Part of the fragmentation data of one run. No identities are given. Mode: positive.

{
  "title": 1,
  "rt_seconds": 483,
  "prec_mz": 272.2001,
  "x": [119.0719, 146.0577, 159.0723, 168.0840, 172.0788, 174.0613, 175.0688, 184.0754, 185.0818, 186.0539, 198.0911, 269.7142, 270.1898, 272.2001],
  "i": [217, 177, 656, 136, 237, 161, 404, 444, 338, 353, 232, 146, 616, 999]
}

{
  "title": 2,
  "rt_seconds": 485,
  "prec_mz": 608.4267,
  "x": [130.1749, 260.0742, 327.1804, 425.1420, 532.3929, 565.4376, 605.1401, 608.4205],
  "i": [116, 102, 79, 54, 54, 56, 56, 999]
}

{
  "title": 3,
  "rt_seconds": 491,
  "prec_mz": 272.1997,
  "x": [118.0713, 147.0749, 159.0664, 160.0684, 168.0780, 172.0749, 173.0856, 175.0610, 184.0768, 185.0785, 189.0783, 198.0957, 270.1871, 272.1996],
  "i": [60, 58, 427, 56, 60, 177, 81, 109, 251, 83, 60, 81, 329, 999]
}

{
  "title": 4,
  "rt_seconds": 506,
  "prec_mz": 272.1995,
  "x": [146.0559, 159.0648, 172.0798, 175.0640, 176.0663, 184.0745, 185.0843, 186.0813, 187.0767, 188.0624, 202.0905, 241.1569, 270.1851, 272.1982],
  "i": [97, 391, 289, 161, 62, 312, 189, 180, 80, 78, 76, 71, 286, 999]
}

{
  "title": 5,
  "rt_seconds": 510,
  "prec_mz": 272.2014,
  "x": [118.0641, 147.0668, 159.0660, 168.0737, 172.0817, 175.0579, 184.0737, 185.0797, 189.0778, 202.0906, 222.9355, 255.1834, 270.1846, 272.2006],
  "i": [102, 89, 488, 109, 155, 102, 471, 168, 89, 99, 112, 92, 999, 626]
}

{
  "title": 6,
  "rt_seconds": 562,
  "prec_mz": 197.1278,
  "x": [122.9481, 138.9603, 139.0481, 156.9681, 174.9730, 176.9825, 178.9203, 192.9901, 193.9939],
  "i": [91, 260, 119, 154, 999, 91, 77, 102, 49]
}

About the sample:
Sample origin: Pseudomonas aeruginosa
MS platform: microTOF LC
Strain: PA14
Extract: ethyl acetate/methanol
Genotype: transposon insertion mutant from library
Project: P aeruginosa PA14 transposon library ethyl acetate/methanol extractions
